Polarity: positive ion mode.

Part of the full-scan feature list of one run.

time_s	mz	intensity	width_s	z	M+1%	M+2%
11	158.960	9.1e1	17	-	-	-
25	158.959	7.6e1	7	-	-	-
42	202.971	1.3e2	4	-	-	-
42	524.899	9.8e1	3	-	-	-
42	410.921	9.5e1	4	-	-	-
42	644.851	9.5e1	4	-	-	-
42	527.883	8.0e1	3	-	-	-
42	525.899	7.0e1	4	-	-	-
43	109.998	7.9e2	4	-	-	-
43	223.985	5.4e2	4	-	-	-
43	182.958	4.7e2	3	-	-	-
43	638.876	3.4e2	4	-	-	-
43	200.970	3.4e2	4	-	-	-
43	639.875	3.2e2	4	-	-	-
43	382.925	2.5e2	4	-	-	-
43	642.870	2.3e2	4	-	-	-
43	254.941	2.2e2	4	-	-	-
43	213.913	2.2e2	4	-	-	-
43	140.960	2.2e2	4	-	-	-
43	224.989	2.1e2	3	-	-	-
43	225.985	2.0e2	4	1	23	-
43	669.828	1.9e2	3	-	-	-
43	268.946	1.8e2	4	-	-	-
43	183.962	1.7e2	4	-	-	-
43	184.959	1.7e2	4	-	-	-
43	670.831	1.6e2	4	-	-	-
43	643.864	1.5e2	3	-	-	-
43	672.824	1.4e2	4	-	-	-
43	383.927	1.2e2	2	-	-	-
43	151.034	1.2e2	5	-	-	-
43	270.944	1.1e2	4	-	-	-
43	414.882	9.5e1	3	-	-	-
43	612.884	7.5e1	3	-	-	-
43	411.922	7.3e1	4	-	-	-
43	111.007	3.3e2	5	-	-	-
43	112.004	3.2e2	4	-	-	-
43	641.872	3.0e2	4	-	-	-
43	384.926	1.8e2	3	-	-	-
43	112.966	7.5e1	5	-	-	-
43	610.889	7.4e1	4	-	-	-
44	671.827	1.7e2	4	-	-	-
44	128.019	1.4e2	4	-	-	-
44	231.923	7.7e1	4	-	-	-
44	114.986	1.6e2	5	-	-	-
46	320.861	8.0e2	2	-	-	-
46	442.793	2.3e2	3	-	-	-
46	610.705	1.0e2	3	-	-	-
47	542.724	8.6e2	4	1	9	56
47	458.764	7.1e2	3	-	-	-
47	460.763	3.6e2	4	-	-	-
47	526.751	2.7e2	4	-	-	-
47	274.872	2.3e2	3	-	-	-
47	374.807	1.4e2	2	-	-	-
47	294.846	1.3e2	3	-	-	-
47	462.762	7.2e1	2	-	-	-
47	634.643	2.7e2	2	-	-	-
47	548.686	2.7e2	2	-	-	-
47	718.599	2.6e2	4	-	-	-
47	802.563	1.8e2	2	-	-	-
47	550.683	1.5e2	2	-	-	-
47	700.630	1.4e2	3	-	-	-
47	878.555	1.1e2	4	-	-	-
47	786.587	9.6e1	2	-	-	-
47	1132.422	8.0e1	3	-	-	-
48	290.842	2.8e3	3	1	5	33
48	122.921	1.0e3	4	-	-	-
48	208.882	5.8e2	3	-	-	-
48	124.922	2.1e2	3	-	-	-
48	1032.504	7.8e1	4	-	-	-
48	207.891	7.7e1	3	-	-	-
48	532.701	2.5e2	2	-	-	-
49	204.869	2.0e2	2	-	-	-
49	222.027	1.7e2	2	-	-	-
50	348.776	1.2e2	3	-	-	-
50	105.109	8.8e1	2	-	-	-
50	184.073	1.2e2	2	-	-	-
51	130.045	4.7e2	4	1	9	-
51	310.825	1.4e2	3	-	-	-
51	104.069	2.1e2	3	-	-	-
51	102.054	1.3e2	4	-	-	-
52	147.073	2.8e2	3	-	-	-
52	149.062	7.1e1	3	-	-	-
52	215.016	1.7e2	4	-	-	-
53	219.025	2.0e2	5	-	-	-
54	381.076	2.4e2	2	-	-	-
55	293.058	9.2e2	2	-	-	-
55	263.014	3.4e2	7	-	-	-
56	161.089	7.1e1	3	-	-	-
56	543.123	1.2e3	3	1	18	-
56	382.074	1.1e3	5	-	-	-
56	383.074	9.2e2	5	-	-	-
56	325.110	4.8e2	3	-	-	-
56	723.187	4.6e2	4	1	26	-
56	705.175	3.0e2	2	-	-	-
56	707.207	9.9e1	4	-	-	-
56	289.090	9.3e1	3	-	-	-
57	335.061	4.2e2	2	-	-	-
57	343.122	2.9e2	2	-	-	-
57	127.037	2.7e2	3	-	-	-
57	145.048	1.7e2	3	-	-	-
57	123.053	1.3e2	2	-	-	-
57	163.058	9.6e1	2	-	-	-
57	476.155	8.8e1	6	-	-	-
57	348.065	8.0e2	2	-	-	-
57	276.115	4.5e2	3	-	-	-
57	277.107	1.8e2	2	-	-	-
57	1065.304	1.6e2	4	-	-	-
57	514.121	1.2e2	4	-	-	-
57	484.113	1.1e2	3	-	-	-
57	476.164	9.7e1	4	-	-	-
58	738.144	1.4e2	5	1	66	-
58	489.191	1.0e2	5	-	-	-
58	783.193	7.8e1	4	-	-	-
59	859.111	1.1e2	4	-	-	-
60	517.001	1.3e2	6	-	-	-
62	263.017	1.4e2	5	-	-	-
67	277.969	8.0e1	6	-	-	-
70	276.117	7.6e1	4	-	-	-
77	118.083	1.5e2	3	-	-	-
78	348.063	1.0e3	2	-	-	-
78	484.112	1.5e2	3	-	-	-
78	217.127	8.0e1	3	-	-	-
78	146.093	8.2e1	3	-	-	-
78	364.064	7.7e1	3	-	-	-
79	185.006	9.8e1	7	-	-	-
85	150.057	1.7e2	5	1	9	-
86	133.030	1.0e2	5	-	-	-
88	405.978	7.1e1	3	-	-	-
89	113.021	1.0e2	3	1	8	-
89	169.010	2.7e2	4	-	-	-
89	242.988	2.6e2	5	-	-	-
89	449.969	1.1e2	4	-	-	-
89	125.021	9.3e1	3	-	-	-
89	450.977	9.2e1	4	-	-	-
89	141.017	8.2e1	3	-	-	-
89	143.034	8.0e1	5	1	7	-
90	438.977	2.7e2	3	-	-	-
90	393.979	3.1e2	4	1	21	-
90	437.968	2.8e2	4	-	-	-
90	129.016	2.6e2	4	-	-	-
90	139.000	2.3e2	4	1	10	-
90	322.084	1.8e2	4	-	-	-
90	111.005	1.0e2	3	1	10	-
90	440.979	9.9e1	5	-	-	-
90	157.011	7.4e1	5	-	-	-
91	337.085	4.0e2	3	1	21	-
91	322.080	1.8e2	6	1	15	-
91	337.592	1.2e2	3	2	67	-
91	673.170	9.5e1	3	-	-	-
91	440.973	8.0e1	4	-	-	-
92	348.067	7.3e1	4	-	-	-
96	130.047	1.4e2	4	-	-	-
102	165.051	3.2e2	7	1	13	-
103	123.041	3.0e2	7	-	-	-
108	165.054	1.3e2	3	-	-	-
109	322.080	4.1e2	4	2	31	-
109	643.163	2.7e2	3	-	-	-
109	514.122	1.1e2	4	1	21	-
109	130.049	8.9e1	6	-	-	-
109	330.057	2.5e2	3	-	-	-
110	332.130	4.1e2	4	1	17	-
111	113.032	8.6e1	3	-	-	-
113	182.074	6.5e2	4	-	-	-
113	165.051	5.0e2	2	-	-	-
113	613.152	3.6e2	3	1	31	-
113	307.076	3.1e2	4	2	30	-
113	136.073	2.7e2	3	1	13	-
113	123.042	1.2e2	3	-	-	-
113	183.082	1.1e2	3	-	-	-
113	147.042	9.7e1	4	-	-	-
113	355.072	7.2e1	4	-	-	-
113	346.052	2.9e2	2	1	12	-
113	101.021	1.4e2	4	1	7	-
113	407.999	1.0e2	3	-	-	-
113	484.115	9.6e1	3	-	-	-
113	152.054	8.1e1	3	-	-	-
113	308.081	7.9e1	4	-	-	-
118	132.097	3.9e2	2	1	12	-
118	348.067	3.2e2	4	-	-	-
119	269.105	3.7e2	3	-	-	-
119	136.059	3.6e2	3	-	-	-
123	132.096	5.4e2	3	-	-	-
123	152.055	1.5e2	3	1	9	-
130	229.154	1.1e2	4	-	-	-
132	261.142	7.1e1	3	-	-	-
136	203.137	7.1e1	3	-	-	-
148	158.961	7.9e1	19	-	-	-
151	349.989	4.0e2	3	-	-	-
153	120.073	6.4e2	4	-	-	-
153	167.087	1.7e2	3	-	-	-
153	131.048	7.1e1	3	-	-	-
156	137.058	7.6e1	3	-	-	-
156	434.158	8.1e1	7	1	34	-
160	281.152	8.8e1	3	-	-	-
163	220.114	4.1e2	4	-	-	-
164	219.131	1.4e2	4	-	-	-
176	474.167	4.3e2	3	1	28	-
177	319.134	1.0e2	3	-	-	-
184	501.121	1.4e2	4	-	-	-
186	235.141	1.5e2	3	-	-	-
189	448.190	4.7e2	5	1	26	-
194	406.133	7.1e1	2	-	-	-
195	307.165	8.6e1	4	1	22	-
196	561.234	1.4e2	2	-	-	-
201	231.169	1.7e2	4	-	-	-
202	231.167	1.4e2	4	-	-	-
211	611.148	8.3e1	3	-	-	-
214	347.128	6.9e1	3	-	-	-
217	581.137	4.4e3	3	1	35	10
217	580.131	9.0e1	5	-	-	-
217	613.128	9.0e1	3	-	-	-
218	436.165	7.8e1	10	-	-	-
218	693.076	7.1e1	5	1	34	-
218	438.184	1.3e2	3	-	-	-
227	158.960	9.6e1	94	-	-	-
227	595.156	1.5e2	4	-	-	-
227	265.153	7.2e1	2	-	-	-
229	582.146	1.9e3	3	1	30	-
229	580.137	1.2e2	7	-	-	-
229	613.144	1.1e2	3	1	31	-
231	408.178	1.1e2	3	-	-	-
232	563.133	1.5e2	7	1	26	-
232	613.135	1.3e2	4	-	-	-
232	245.185	1.2e2	3	-	-	-
233	603.115	8.3e1	4	-	-	-
233	565.140	4.6e3	3	-	-	-
233	566.150	1.8e3	3	1	27	5
234	547.134	1.3e2	5	-	-	-
236	612.158	2.2e3	3	1	31	-
236	664.068	1.4e2	4	-	-	-
236	665.065	1.4e2	3	-	-	-
236	643.142	1.1e2	2	-	-	-
236	449.107	1.6e2	4	-	-	-
236	610.142	1.3e2	3	-	-	-
238	757.206	8.8e1	4	-	-	-
240	595.161	3.3e2	4	1	36	-
244	565.141	4.3e3	4	1	38	10
244	245.184	1.3e2	3	-	-	-
244	547.135	1.3e2	3	-	-	-
244	587.130	9.5e1	3	1	33	-
246	340.066	6.3e2	4	-	-	-
246	341.075	1.6e2	3	-	-	-
246	437.988	1.2e2	4	-	-	-
246	727.200	1.1e2	3	-	-	-
246	1068.107	7.9e1	4	1	81	-
246	731.050	9.6e1	3	-	-	-
248	449.097	1.6e3	3	-	-	-
248	450.106	4.6e2	4	-	-	-
250	587.131	1.4e2	4	1	34	-
250	618.065	7.7e1	4	-	-	-
250	565.129	5.8e3	2	-	-	-
250	566.150	2.7e3	4	1	30	7
250	547.137	3.1e2	3	-	-	-
250	1182.207	8.6e1	4	1	114	-
254	655.181	9.1e1	3	-	-	-
256	236.176	4.6e2	3	-	-	-
257	433.109	3.3e2	4	1	27	-
257	1242.221	1.6e2	3	1	80	-
258	596.163	3.4e3	3	1	34	8
258	433.105	3.3e2	4	1	28	-
258	648.070	2.1e2	4	-	-	-
258	617.138	1.7e2	4	-	-	-
258	651.074	7.6e1	4	-	-	-
258	596.689	7.2e1	5	-	-	-
261	480.218	4.7e2	3	1	25	-
264	757.188	3.6e3	3	1	39	12
264	565.146	1.6e2	4	-	-	-
264	179.067	7.0e1	3	-	-	-
265	787.196	2.9e3	4	1	37	13
266	626.173	3.4e3	3	1	32	9
266	678.072	2.0e2	4	-	-	-
266	482.233	1.9e2	3	-	-	-
266	463.117	1.7e2	3	-	-	-
266	679.089	1.4e2	4	-	-	-
266	1302.245	9.8e1	3	1	83	-
267	678.082	1.8e2	5	-	-	-
268	480.215	4.1e2	3	1	27	-
272	683.134	4.0e2	4	1	34	-
274	433.110	3.1e2	4	-	-	-
274	757.184	7.0e1	4	-	-	-
277	158.959	1.3e2	13	-	-	-
278	339.068	2.0e2	4	1	22	-
280	503.184	5.2e2	3	1	28	5
280	311.124	1.4e2	3	-	-	-
280	341.136	1.3e2	3	-	-	-
280	323.124	1.1e2	4	-	-	-
280	543.176	8.1e1	3	-	-	-
280	757.190	2.2e2	3	1	45	-
280	520.188	9.7e1	4	-	-	-
281	593.142	7.6e1	5	1	37	-
282	147.043	7.3e1	3	-	-	-
283	463.117	5.1e2	4	1	26	8
284	449.105	1.5e2	4	1	23	-
285	158.960	1.1e2	29	-	-	-
286	339.072	1.2e2	5	-	-	-
291	801.212	6.2e3	4	1	39	12
291	177.053	6.9e1	6	1	15	-
292	741.193	4.6e3	4	1	37	11
292	331.076	4.6e2	4	-	-	-
292	493.127	4.5e2	4	1	22	6
292	793.182	9.8e1	5	-	-	-
293	772.205	3.5e3	5	1	34	9
293	825.124	1.1e2	6	1	45	-
295	655.178	3.1e2	4	1	28	-
295	347.073	8.4e1	5	1	23	-
297	515.151	1.2e2	4	-	-	-
299	671.171	7.5e1	4	1	35	-
300	158.957	1.1e2	5	-	-	-
302	639.182	1.1e3	3	1	33	9
304	609.168	1.1e2	5	1	22	-
306	577.146	4.5e2	4	1	32	10
307	625.169	3.4e2	3	-	-	-
307	447.175	8.1e1	3	-	-	-
308	741.194	5.8e2	3	1	43	15
309	801.208	1.3e2	5	-	-	-
311	771.201	4.9e2	3	1	43	-
315	353.083	3.1e2	6	1	17	-
318	1038.159	1.1e2	3	-	-	-
318	331.080	8.7e1	5	-	-	-
318	493.117	3.7e3	4	1	39	-
318	985.248	7.2e2	3	1	50	-
318	496.129	7.5e1	4	-	-	-
318	588.075	7.4e1	4	-	-	-
318	592.056	6.9e1	3	-	-	-
319	492.121	9.2e1	4	-	-	-
319	592.044	8.4e1	4	-	-	-
320	463.118	2.6e2	4	-	-	-
320	507.104	7.4e1	3	-	-	-
326	158.960	1.2e2	36	-	-	-
330	831.222	3.0e2	4	1	43	-
331	493.126	3.7e2	5	1	30	-
331	745.189	1.1e2	4	1	44	-
332	719.208	2.9e2	4	1	39	-
332	689.197	3.7e2	4	1	37	-
334	801.209	7.8e1	3	-	-	-
338	659.191	1.0e2	4	1	31	-
339	719.209	6.9e1	4	1	37	-
340	801.211	3.3e2	4	1	43	-
343	689.200	3.8e2	3	-	-	-
345	771.208	9.4e1	4	-	-	-
348	579.128	1.0e2	4	-	-	-
350	557.160	1.3e2	2	-	-	-
363	699.184	9.2e1	4	-	-	-
369	689.202	9.3e1	7	-	-	-
384	557.160	2.3e2	4	1	36	-
384	796.256	1.1e2	5	-	-	-
384	761.220	4.8e2	5	1	40	13
384	801.217	1.1e2	4	1	46	-
394	128.950	7.1e1	29	-	-	-
424	331.077	3.9e2	6	1	23	-
425	527.149	1.6e2	7	1	31	-
428	351.211	4.3e2	5	1	21	-
428	293.210	2.4e2	5	1	28	-
428	195.135	1.3e2	6	-	-	-
429	275.197	4.1e2	6	1	23	-
429	364.130	1.6e2	8	-	-	-
429	711.370	1.3e2	4	1	35	40
429	266.055	7.5e1	3	-	-	-
429	383.149	7.0e1	8	-	-	-
432	293.207	1.5e2	3	-	-	-
437	527.153	1.2e2	6	1	29	-
439	130.965	6.9e1	86	-	-	-
442	113.963	7.6e1	166	-	-	-
445	186.955	6.9e1	51	-	-	-
454	295.224	2.4e2	7	-	-	-
454	714.391	1.6e2	5	1	63	20
454	277.214	1.5e2	4	1	26	-
454	353.226	3.7e2	10	1	24	-
454	195.136	1.6e2	9	1	15	-
454	307.082	8.0e1	5	-	-	-
454	366.150	7.8e1	5	-	-	-
455	266.062	8.5e1	4	-	-	-
455	385.165	6.9e1	9	-	-	-
459	277.211	9.2e1	4	-	-	-
460	598.311	1.9e2	4	-	-	-
460	599.315	1.4e2	4	-	-	-
460	180.145	8.2e1	5	-	-	-
460	179.139	4.3e2	9	-	-	-
460	161.129	3.2e2	9	-	-	-
460	482.228	3.0e2	8	-	-	-
460	483.232	1.7e2	5	1	24	-
460	197.151	1.3e2	9	-	-	-
460	279.090	1.2e2	9	-	-	-
461	269.081	1.5e2	8	-	-	-
461	271.082	9.1e1	6	-	-	-
461	279.088	1.3e2	4	-	-	-
462	238.063	1.5e2	7	1	16	-
465	238.066	1.3e2	4	-	-	-
471	186.955	7.3e1	15	-	-	-
475	549.301	2.2e2	11	1	32	9
475	567.311	1.1e2	7	1	31	-
491	130.965	7.1e1	115	-	-	-
495	128.950	7.0e1	42	-	-	-
536	128.951	7.0e1	27	-	-	-
537	158.960	1.6e2	321	1	12	-
542	409.158	2.5e2	14	1	28	-
543	387.175	6.1e2	16	1	28	6
543	432.234	1.4e2	17	-	-	-
544	105.069	8.2e1	15	-	-	-
545	418.219	2.1e2	16	-	-	-
